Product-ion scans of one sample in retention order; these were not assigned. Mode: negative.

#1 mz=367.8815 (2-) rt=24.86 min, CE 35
188.939 (0.882) 206.949 (0.300)
228.931 (0.117) 294.903 (0.702)
312.914 (0.338) 334.896 (0.436)
347.886 (0.345) 367.882 (0.069)
400.868 (1.000) 506.832 (0.159)

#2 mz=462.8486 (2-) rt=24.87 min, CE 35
188.939 (0.214) 246.930 (0.157)
294.903 (0.152) 352.894 (0.090)
378.873 (0.135) 400.868 (0.481)
442.853 (1.000) 443.354 (0.120)
462.849 (0.630) 484.838 (0.160)

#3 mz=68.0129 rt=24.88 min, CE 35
50.002 (0.386) 65.997 (0.028)
68.013 (1.000)

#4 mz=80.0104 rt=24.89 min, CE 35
50.002 (0.455) 61.969 (1.000)
63.961 (0.335)

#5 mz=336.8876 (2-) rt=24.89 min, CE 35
140.965 (0.287) 188.939 (0.789)
190.943 (0.416) 206.949 (0.302)
246.930 (1.000) 294.903 (0.365)
296.908 (0.729) 312.914 (0.193)
314.919 (0.350) 400.868 (0.635)

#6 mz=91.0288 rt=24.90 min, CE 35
50.002 (0.250) 64.005 (0.012)
64.018 (0.041) 65.013 (0.027)
74.990 (0.045) 91.029 (1.000)

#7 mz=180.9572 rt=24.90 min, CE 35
74.993 (1.000) 140.965 (0.479)
158.975 (0.149) 180.957 (0.047)

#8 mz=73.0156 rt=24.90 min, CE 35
56.247 (0.024) 57.068 (0.025)
57.992 (0.105) 66.912 (0.023)
69.420 (0.021) 73.016 (1.000)

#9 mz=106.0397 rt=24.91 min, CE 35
64.018 (0.094) 65.013 (0.163)
65.997 (0.027) 79.029 (0.020)
106.040 (1.000)

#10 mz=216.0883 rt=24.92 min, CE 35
65.013 (0.849) 65.997 (0.633)
82.040 (0.361) 106.040 (0.472)
133.040 (0.389) 134.035 (0.394)
144.008 (1.000) 189.041 (0.539)
189.077 (0.736) 216.088 (0.671)

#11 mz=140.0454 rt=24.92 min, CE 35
60.008 (0.067) 74.993 (1.000)
82.040 (0.738) 83.024 (0.337)
97.040 (0.108) 98.023 (0.097)
98.035 (0.075) 110.035 (0.059)
113.035 (0.045) 140.046 (0.247)

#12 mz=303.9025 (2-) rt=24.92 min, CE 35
74.993 (0.904) 140.965 (0.287)
180.957 (0.223) 188.939 (0.356)
206.937 (0.287) 206.949 (0.151)
224.948 (0.325) 294.904 (0.292)
312.915 (0.153) 400.868 (1.000)

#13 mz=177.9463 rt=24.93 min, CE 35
65.997 (0.052) 71.982 (1.000)
107.024 (0.043) 109.039 (0.043)
121.039 (0.051) 151.050 (0.072)

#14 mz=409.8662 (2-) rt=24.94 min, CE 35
74.993 (0.302) 188.939 (0.303)
246.930 (0.402) 294.903 (0.239)
352.894 (0.169) 378.873 (0.316)
389.870 (0.828) 400.868 (0.762)
409.867 (1.000) 418.866 (0.190)

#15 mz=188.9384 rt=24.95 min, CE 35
56.995 (0.943) 59.984 (0.165)
162.959 (0.051) 188.939 (1.000)

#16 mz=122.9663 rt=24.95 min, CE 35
56.995 (1.000) 59.984 (0.297)
65.013 (0.111) 81.045 (0.099)
122.967 (0.142)

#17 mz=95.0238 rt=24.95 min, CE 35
50.002 (0.067) 67.029 (0.060)
68.013 (0.342) 76.969 (1.000)
78.918 (0.137) 95.024 (0.465)

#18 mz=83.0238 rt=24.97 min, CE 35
65.013 (0.049) 65.997 (0.021)
68.000 (0.026) 73.039 (0.006)
83.024 (1.000)

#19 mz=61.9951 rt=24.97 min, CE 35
60.992 (0.015) 61.987 (0.957)
61.995 (1.000)

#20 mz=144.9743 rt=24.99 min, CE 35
56.995 (1.000) 60.992 (0.111)
65.013 (0.074) 68.028 (0.048)
100.984 (0.107) 104.024 (0.056)
115.877 (0.048) 118.040 (0.287)

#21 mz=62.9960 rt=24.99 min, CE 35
62.996 (1.000)

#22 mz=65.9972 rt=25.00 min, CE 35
65.997 (1.000) 66.008 (0.894)

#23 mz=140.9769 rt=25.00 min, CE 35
56.995 (0.044) 63.961 (0.046)
74.993 (1.000)

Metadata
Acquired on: Q Exactive
Sample: time: 24 hours; treatment: 13C7,15N-labelled homarine; latitude and longitude as deposited: 48.15 N, 123.01 W; setting: Puget Sound seawater, 8 m depth, summer; material: marine particulate matter on filter; dose: 90 nM; method: HILIC negative mode DDA
Title: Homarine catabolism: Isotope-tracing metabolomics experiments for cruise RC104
